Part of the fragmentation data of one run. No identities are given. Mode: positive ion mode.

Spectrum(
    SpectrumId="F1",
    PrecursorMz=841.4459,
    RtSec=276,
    masses=np.array([86.0950, 136.0728, 199.1774, 215.1362, 227.1726, 237.1185, 247.1042, 261.1219, 265.1149, 278.1478, 299.1688, 340.2561, 360.1863, 361.1900, 374.2035, 378.1978, 463.2879, 491.2812, 692.3595, 838.4744, 838.9702, 839.4731]),
    heights=np.array([4236, 4346, 6528, 1750, 10000, 2708, 6924, 1833, 4268, 1902, 1746, 3391, 9121, 3125, 2255, 4014, 1998, 2517, 1755, 2150, 2195, 1709])
)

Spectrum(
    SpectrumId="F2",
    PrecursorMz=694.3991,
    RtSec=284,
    masses=np.array([86.0935, 120.0782, 136.0714, 157.0948, 169.0964, 185.0894, 215.1359, 216.1378, 226.1177, 231.1096, 233.1639, 248.1349, 276.1306, 302.1684, 303.1697, 316.1625, 345.1924, 371.2047, 373.1861, 389.2139, 429.2498, 486.2696]),
    heights=np.array([1196, 1647, 667, 924, 569, 894, 10000, 1338, 646, 588, 430, 667, 1317, 2461, 623, 573, 432, 438, 505, 1375, 451, 889])
)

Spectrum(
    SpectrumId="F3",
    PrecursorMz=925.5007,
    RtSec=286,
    masses=np.array([120.0784, 187.1045, 215.1006, 261.1565, 288.1316, 293.1823, 362.1696, 363.1700, 401.2166, 419.2246, 475.2527, 532.2788, 564.3342, 605.3268, 615.3107, 633.3182, 762.3799, 763.3834, 780.3908, 907.4906, 922.0019, 925.4967]),
    heights=np.array([6470, 3511, 5420, 2079, 2004, 2671, 10000, 2313, 2151, 1584, 2661, 2432, 1852, 1609, 3958, 4307, 4619, 2380, 2252, 2086, 3174, 1924])
)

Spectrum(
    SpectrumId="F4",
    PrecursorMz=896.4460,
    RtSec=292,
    masses=np.array([86.0948, 136.0733, 217.1156, 373.2178, 460.2496, 547.2797, 575.7549, 576.2587, 625.2892, 625.7905, 676.3209, 681.8308, 682.3326, 738.3718, 738.8740, 739.3788, 763.3565, 773.8936, 774.3953, 774.8937, 864.4025, 865.4083]),
    heights=np.array([2954, 10000, 8926, 1538, 1993, 2991, 2751, 1406, 5557, 3518, 2197, 4297, 3203, 3318, 2512, 1466, 3777, 3201, 2617, 1528, 6152, 2419])
)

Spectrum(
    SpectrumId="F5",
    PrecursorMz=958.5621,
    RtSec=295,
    masses=np.array([86.0953, 104.0504, 136.0736, 227.1713, 229.1181, 298.2102, 300.1530, 301.1537, 385.2364, 413.2361, 414.2435, 433.2455, 526.3223, 546.3264, 583.3435, 639.4043, 640.4000, 696.4240, 697.4309, 779.3536, 827.4695, 958.5624]),
    heights=np.array([1444, 1364, 1926, 1061, 2024, 1711, 6445, 1073, 1177, 10000, 1694, 1317, 7998, 1914, 2291, 4431, 1183, 4304, 2598, 1091, 2205, 1549])
)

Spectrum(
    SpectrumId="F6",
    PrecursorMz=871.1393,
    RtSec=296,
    masses=np.array([110.0699, 159.0890, 183.1473, 227.0637, 227.1740, 252.1066, 282.1790, 310.1741, 410.1284, 455.1501, 456.1341, 473.1616, 496.2533, 526.2231, 554.2168, 572.2276, 577.3406, 618.8410, 619.3385, 690.4273, 842.4167, 843.4250]),
    heights=np.array([3875, 5322, 4346, 3958, 3923, 4976, 3887, 6611, 4385, 5220, 3962, 6909, 5630, 4590, 6748, 6587, 4856, 4104, 4038, 4536, 10000, 4326])
)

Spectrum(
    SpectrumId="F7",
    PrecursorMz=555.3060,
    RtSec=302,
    masses=np.array([85.0265, 91.0520, 105.0670, 119.0829, 122.0241, 130.0469, 130.0836, 133.0994, 144.0988, 147.1142, 160.0405, 162.0163, 162.1096, 164.0336, 183.0618, 189.1598, 203.1761, 243.1431, 267.1528, 333.2018, 334.2082, 555.3058]),
    heights=np.array([1346, 467, 1203, 780, 1023, 1927, 451, 1082, 1242, 285, 456, 278, 559, 555, 395, 1938, 590, 354, 323, 1404, 564, 10000])
)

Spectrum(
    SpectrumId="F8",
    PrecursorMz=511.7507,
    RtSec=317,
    masses=np.array([107.0810, 121.0987, 133.0994, 135.1125, 170.9944, 175.1469, 201.0047, 261.0257, 262.0299, 275.0062, 279.0359, 280.0599, 335.0264, 347.0633, 407.0824, 425.0962, 481.0835, 482.0840, 491.2381, 491.7368, 500.2432, 500.7426]),
    heights=np.array([1257, 1285, 2159, 1499, 1483, 1697, 2035, 7432, 1252, 2676, 4119, 1555, 4758, 1229, 2175, 2341, 10000, 2156, 2385, 2103, 4534, 1559])
)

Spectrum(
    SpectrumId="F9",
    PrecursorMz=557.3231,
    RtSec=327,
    masses=np.array([84.0778, 85.0264, 95.0830, 122.0227, 130.0839, 135.1192, 142.9348, 144.0966, 146.0263, 164.9190, 335.2175, 336.2217, 429.2949, 555.2339, 555.2844, 557.3218]),
    heights=np.array([561, 1580, 520, 1129, 1320, 568, 3345, 800, 759, 1108, 4951, 1511, 704, 554, 616, 10000])
)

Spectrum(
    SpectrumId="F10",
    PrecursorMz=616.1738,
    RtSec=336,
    masses=np.array([86.0949, 135.1133, 269.9332, 280.2620, 290.9217, 393.9660, 413.9804, 455.9860, 475.9953, 477.9892, 498.1537, 499.1559, 540.0021, 555.1649, 557.1600, 558.0217, 558.1637, 559.1664, 572.1459, 614.1738, 614.2919, 616.1743]),
    heights=np.array([128, 99, 114, 84, 93, 114, 128, 173, 151, 230, 172, 82, 671, 339, 3474, 173, 1326, 273, 109, 850, 82, 10000])
)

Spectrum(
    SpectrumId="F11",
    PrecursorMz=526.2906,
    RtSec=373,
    masses=np.array([93.0669, 105.0669, 107.0827, 117.0692, 120.9646, 157.0991, 171.1138, 176.9893, 184.0681, 194.9996, 354.2771, 361.2690, 383.2557, 385.2703, 386.2721, 401.2649, 463.2182, 464.2253, 481.2278, 482.2317, 483.2372, 524.2714]),
    heights=np.array([486, 556, 473, 352, 541, 515, 523, 574, 424, 1405, 670, 1219, 641, 2876, 1151, 973, 1840, 401, 10000, 2671, 626, 1046])
)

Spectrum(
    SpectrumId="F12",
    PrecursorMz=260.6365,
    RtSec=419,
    masses=np.array([118.9178, 136.9282, 154.9387, 172.9499, 174.9438, 189.0529, 192.9541, 210.9639, 229.0457, 259.0926]),
    heights=np.array([2952, 10000, 3025, 717, 385, 287, 1438, 606, 1053, 281])
)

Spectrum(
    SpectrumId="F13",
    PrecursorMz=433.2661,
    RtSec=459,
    masses=np.array([120.0744, 134.9801, 191.0064, 226.9473, 337.2659, 339.2844, 401.2384, 431.2504, 433.2675]),
    heights=np.array([603, 1350, 1748, 669, 645, 2791, 476, 3164, 10000])
)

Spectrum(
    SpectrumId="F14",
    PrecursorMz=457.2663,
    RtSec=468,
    masses=np.array([85.0258, 134.9786, 188.0709, 191.0034, 339.3264, 363.2863, 365.3007, 366.2952, 397.3292, 427.2556, 441.2701, 455.2419, 457.2662]),
    heights=np.array([3743, 3516, 901, 1893, 1145, 1605, 6509, 848, 1361, 1920, 1686, 1163, 10000])
)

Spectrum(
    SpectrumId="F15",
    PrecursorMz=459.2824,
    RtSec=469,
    masses=np.array([85.0245, 134.9785, 137.0590, 140.0648, 151.0751, 179.0688, 191.0047, 363.2866, 365.2988, 366.2999, 397.3290, 425.2422, 427.2579, 456.3980, 457.2162, 457.2656, 457.3471, 459.2812]),
    heights=np.array([512, 1444, 250, 275, 244, 306, 675, 684, 2725, 438, 506, 322, 353, 722, 284, 3015, 7319, 10000])
)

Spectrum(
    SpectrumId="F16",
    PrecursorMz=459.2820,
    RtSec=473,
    masses=np.array([126.0207, 134.9777, 165.0873, 191.0069, 325.2112, 337.1996, 365.3008, 427.2578, 457.2708, 457.3466, 459.2832]),
    heights=np.array([567, 1028, 1039, 549, 1022, 703, 3372, 726, 1500, 1240, 10000])
)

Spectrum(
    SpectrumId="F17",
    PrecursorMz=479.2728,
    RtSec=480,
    masses=np.array([449.2391, 479.2740]),
    heights=np.array([1454, 10000])
)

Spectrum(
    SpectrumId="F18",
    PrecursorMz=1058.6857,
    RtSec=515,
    masses=np.array([264.2654, 265.2489, 272.2560, 282.2783, 283.2813, 300.2872, 314.2653, 318.3003, 506.4932, 518.4913, 536.5013, 537.5040, 554.5126, 555.5137, 556.5163, 572.5234, 573.5241, 574.5281, 575.5291]),
    heights=np.array([296, 136, 312, 1409, 220, 417, 163, 169, 125, 200, 888, 274, 5942, 1681, 393, 10000, 4060, 770, 110])
)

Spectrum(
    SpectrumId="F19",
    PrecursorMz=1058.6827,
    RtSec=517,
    masses=np.array([264.2667, 265.2538, 272.2547, 282.2766, 283.2804, 300.2870, 314.2665, 318.2989, 518.4894, 536.5001, 537.5037, 554.5116, 555.5151, 556.5184, 572.5220, 573.5247, 574.5281, 575.5339, 734.5748]),
    heights=np.array([300, 104, 402, 1393, 261, 383, 209, 128, 167, 972, 305, 6392, 2271, 416, 10000, 3494, 842, 138, 175])
)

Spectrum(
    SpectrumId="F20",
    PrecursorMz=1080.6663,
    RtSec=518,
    masses=np.array([918.5942, 1080.6655]),
    heights=np.array([137, 10000])
)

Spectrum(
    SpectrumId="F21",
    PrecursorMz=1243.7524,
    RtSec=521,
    masses=np.array([126.0534, 138.0522, 144.0627, 168.0638, 186.0733, 187.0775, 204.0842, 205.0874, 264.2651, 366.1371, 367.1390, 368.1415, 518.4901, 519.4886, 528.1889, 536.5018, 537.5013, 698.5541, 860.6118, 861.6127, 1225.7413, 1226.7491]),
    heights=np.array([197, 484, 271, 428, 2438, 253, 4958, 500, 183, 10000, 1561, 331, 281, 118, 109, 748, 269, 170, 130, 123, 173, 157])
)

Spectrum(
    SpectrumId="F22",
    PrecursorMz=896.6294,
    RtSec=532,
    masses=np.array([264.2662, 265.2502, 272.2556, 282.2770, 283.2809, 300.2887, 301.2919, 314.2663, 318.2959, 344.2783, 506.4895, 518.4914, 536.5031, 537.5063, 538.5050, 554.5126, 555.5172, 556.5219, 572.5219, 573.5262, 574.5271, 575.5316]),
    heights=np.array([1080, 441, 722, 3540, 560, 1164, 320, 262, 390, 225, 197, 432, 1824, 643, 202, 10000, 3696, 874, 9224, 3564, 800, 167])
)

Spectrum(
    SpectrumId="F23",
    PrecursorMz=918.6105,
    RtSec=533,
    masses=np.array([918.6119]),
    heights=np.array([10000])
)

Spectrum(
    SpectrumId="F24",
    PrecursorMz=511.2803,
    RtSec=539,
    masses=np.array([88.0726, 104.1083, 109.0993, 142.9361, 144.9311, 147.1181, 160.9466, 228.2289, 256.2619, 257.2601, 274.2730, 283.2600, 284.2655, 311.2946, 509.3385]),
    heights=np.array([214, 164, 187, 10000, 358, 230, 152, 430, 3054, 304, 310, 3772, 613, 693, 185])
)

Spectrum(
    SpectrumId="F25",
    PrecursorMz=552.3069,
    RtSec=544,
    masses=np.array([142.9362, 143.9352, 144.9323, 160.9458, 298.3465, 483.2785, 511.2799, 550.6257]),
    heights=np.array([10000, 191, 464, 152, 108, 166, 378, 3418])
)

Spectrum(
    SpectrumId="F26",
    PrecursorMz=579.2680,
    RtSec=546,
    masses=np.array([104.1047, 109.0990, 142.9357, 164.9182, 166.9126, 184.0708, 262.2477, 263.2492, 346.7911, 397.3653, 511.2823]),
    heights=np.array([601, 229, 1943, 10000, 603, 3257, 394, 255, 241, 927, 351])
)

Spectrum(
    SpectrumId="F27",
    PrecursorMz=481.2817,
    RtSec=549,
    masses=np.array([156.9628, 451.2507, 452.2543, 481.2821]),
    heights=np.array([589, 963, 292, 10000])
)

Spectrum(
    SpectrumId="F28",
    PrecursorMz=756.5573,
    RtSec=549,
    masses=np.array([756.5581]),
    heights=np.array([10000])
)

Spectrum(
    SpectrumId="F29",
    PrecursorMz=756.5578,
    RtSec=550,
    masses=np.array([756.5575]),
    heights=np.array([10000])
)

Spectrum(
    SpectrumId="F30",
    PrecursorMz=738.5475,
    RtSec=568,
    masses=np.array([738.5471]),
    heights=np.array([10000])
)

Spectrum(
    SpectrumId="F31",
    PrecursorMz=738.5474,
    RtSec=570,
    masses=np.array([484.3192, 738.5480]),
    heights=np.array([59, 10000])
)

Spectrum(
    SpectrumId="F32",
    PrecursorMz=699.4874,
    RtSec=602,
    masses=np.array([120.0017, 150.0109, 158.9606, 226.9495, 286.2113, 287.1924, 311.2955, 369.2468, 395.2632, 427.2530, 428.2527, 457.2623, 458.2678, 554.4554, 555.4574, 637.4867, 638.4885, 651.4653, 669.4772, 670.4814, 671.4828, 699.4873]),
    heights=np.array([247, 193, 341, 331, 388, 735, 174, 301, 269, 1855, 348, 719, 199, 521, 227, 200, 236, 177, 5776, 2021, 447, 10000])
)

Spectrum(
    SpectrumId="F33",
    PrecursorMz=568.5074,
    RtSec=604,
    masses=np.array([81.0671, 95.0825, 133.0969, 158.9611, 184.8900, 200.9504, 226.9492, 252.2659, 253.2732, 264.2661, 265.2676, 266.2704, 282.2761, 283.2805, 294.9373, 299.3038, 310.3092, 327.3315, 565.6080, 566.6167, 568.5087]),
    heights=np.array([201, 203, 183, 701, 171, 492, 1104, 740, 201, 10000, 1791, 179, 1797, 474, 191, 157, 370, 191, 1925, 2375, 207])
)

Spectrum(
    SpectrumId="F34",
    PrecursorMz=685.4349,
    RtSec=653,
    masses=np.array([562.5191, 685.4344]),
    heights=np.array([142, 10000])
)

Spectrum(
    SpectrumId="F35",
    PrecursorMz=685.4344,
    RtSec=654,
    masses=np.array([685.4345]),
    heights=np.array([10000])
)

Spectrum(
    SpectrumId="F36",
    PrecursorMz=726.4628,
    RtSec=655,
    masses=np.array([685.4344, 686.4374, 687.4410, 688.4434]),
    heights=np.array([10000, 4912, 1100, 155])
)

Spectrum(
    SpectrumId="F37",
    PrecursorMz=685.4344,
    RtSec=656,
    masses=np.array([685.4346]),
    heights=np.array([10000])
)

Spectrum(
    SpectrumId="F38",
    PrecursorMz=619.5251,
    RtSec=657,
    masses=np.array([123.0378, 216.9201, 226.9497, 237.1051, 323.2534, 324.2542, 331.9575, 351.9611, 413.9774, 415.9654, 455.9819, 475.9927, 477.9869, 540.0014, 558.0135, 604.4728, 616.5709, 617.4541, 619.5253]),
    heights=np.array([354, 1239, 1002, 384, 2393, 514, 363, 484, 898, 384, 345, 462, 980, 3057, 1075, 453, 1295, 514, 10000])
)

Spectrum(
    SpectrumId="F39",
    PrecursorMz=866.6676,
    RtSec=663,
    masses=np.array([237.1130, 277.1347, 502.3292, 796.6307, 797.6249, 864.4542, 866.6693]),
    heights=np.array([88, 108, 88, 168, 160, 90, 10000])
)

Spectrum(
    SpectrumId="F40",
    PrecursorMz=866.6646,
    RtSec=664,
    masses=np.array([279.1457, 321.1644, 796.6258, 797.6317, 866.6703]),
    heights=np.array([111, 130, 320, 136, 10000])
)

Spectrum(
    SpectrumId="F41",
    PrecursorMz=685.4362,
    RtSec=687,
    masses=np.array([123.0396, 137.0546, 158.9626, 216.9210, 226.9470, 421.2389, 615.5518, 683.4330, 683.6266, 685.4341]),
    heights=np.array([152, 200, 222, 464, 611, 114, 270, 168, 270, 10000])
)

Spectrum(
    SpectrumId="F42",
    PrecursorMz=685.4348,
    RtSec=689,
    masses=np.array([123.0368, 158.9630, 209.0761, 226.9481, 237.1064, 683.4261, 683.6252, 685.4346]),
    heights=np.array([190, 222, 168, 279, 115, 204, 296, 10000])
)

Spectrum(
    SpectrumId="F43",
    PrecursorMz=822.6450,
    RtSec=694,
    masses=np.array([158.9618, 181.0788, 195.1015, 226.9503, 405.2308, 690.5974, 822.6442]),
    heights=np.array([315, 168, 230, 293, 215, 174, 10000])
)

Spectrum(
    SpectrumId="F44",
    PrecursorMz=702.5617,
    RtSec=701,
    masses=np.array([90.9746, 123.0367, 137.0549, 158.9620, 193.0814, 209.0715, 226.9496, 227.9559, 237.1094, 294.9343, 307.1448, 362.9251, 430.9120, 632.5557, 633.5643, 634.5693, 635.5779, 636.5821, 699.6371, 700.4883, 700.6392]),
    heights=np.array([631, 781, 417, 2268, 514, 573, 10000, 482, 776, 455, 412, 2119, 712, 5405, 2703, 8755, 4495, 770, 444, 412, 567])
)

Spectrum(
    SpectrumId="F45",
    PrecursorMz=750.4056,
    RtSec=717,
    masses=np.array([226.9495, 251.1253, 270.9773, 295.1481, 678.6019, 679.6064, 693.3447, 709.3809, 710.3844, 711.3807, 712.3806, 713.3826, 714.3812]),
    heights=np.array([899, 220, 355, 231, 233, 367, 227, 10000, 5688, 5771, 2214, 453, 250])
)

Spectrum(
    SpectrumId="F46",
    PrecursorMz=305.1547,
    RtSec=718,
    masses=np.array([91.0536, 212.2354, 247.0919, 249.1066, 303.1382, 305.1544]),
    heights=np.array([675, 710, 617, 981, 1110, 10000])
)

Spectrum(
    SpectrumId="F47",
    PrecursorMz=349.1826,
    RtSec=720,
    masses=np.array([123.0406, 193.0790, 235.0938, 293.1354, 294.1324, 347.1675, 347.2231, 349.1802]),
    heights=np.array([475, 475, 1146, 1611, 416, 833, 568, 10000])
)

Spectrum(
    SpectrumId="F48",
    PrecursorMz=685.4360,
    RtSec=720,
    masses=np.array([181.0827, 216.9206, 226.9498, 237.1093, 252.2613, 264.2662, 265.2680, 282.2769, 283.2804, 300.2862, 301.2934, 326.1614, 425.3875, 646.6120, 664.6210, 665.6268, 682.3535, 682.6305, 683.3735, 683.4424, 683.6311, 685.4356]),
    heights=np.array([276, 317, 351, 434, 239, 871, 426, 2285, 699, 1013, 373, 220, 267, 623, 1144, 1331, 253, 228, 323, 587, 699, 10000])
)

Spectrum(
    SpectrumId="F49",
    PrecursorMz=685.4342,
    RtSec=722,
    masses=np.array([121.1004, 123.0408, 226.9481, 237.1062, 252.2660, 264.2655, 265.2608, 270.2763, 282.2771, 283.2823, 300.2873, 301.2862, 424.3748, 646.6172, 647.6165, 664.6248, 665.6252, 682.6316, 683.3818, 683.4258, 683.6368, 685.4338]),
    heights=np.array([416, 421, 598, 468, 488, 1622, 834, 629, 4172, 800, 1521, 540, 358, 773, 525, 3252, 2595, 748, 421, 470, 1105, 10000])
)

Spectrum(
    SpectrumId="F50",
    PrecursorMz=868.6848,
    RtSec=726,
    masses=np.array([226.9519, 692.6481, 866.6652, 868.6864]),
    heights=np.array([97, 61, 70, 10000])
)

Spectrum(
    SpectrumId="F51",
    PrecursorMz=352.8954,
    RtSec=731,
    masses=np.array([80.9459, 82.9414, 83.0575, 90.9749, 107.0582, 124.0837, 148.0848, 158.9613, 184.8883, 226.9427, 230.1374, 231.1402, 254.1400]),
    heights=np.array([1443, 435, 490, 2759, 533, 3657, 7285, 1290, 435, 414, 10000, 1372, 664])
)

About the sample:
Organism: Mus musculus
Instrument: maXis
Time: day 15
Extract: 50% methanol
Material: feces
Sex: female
Treatment: Salmonella infection
Health: unhealthy (Salmonella infected)
Method: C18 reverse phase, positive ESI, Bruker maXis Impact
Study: SEED - Mouse Fecal Samples
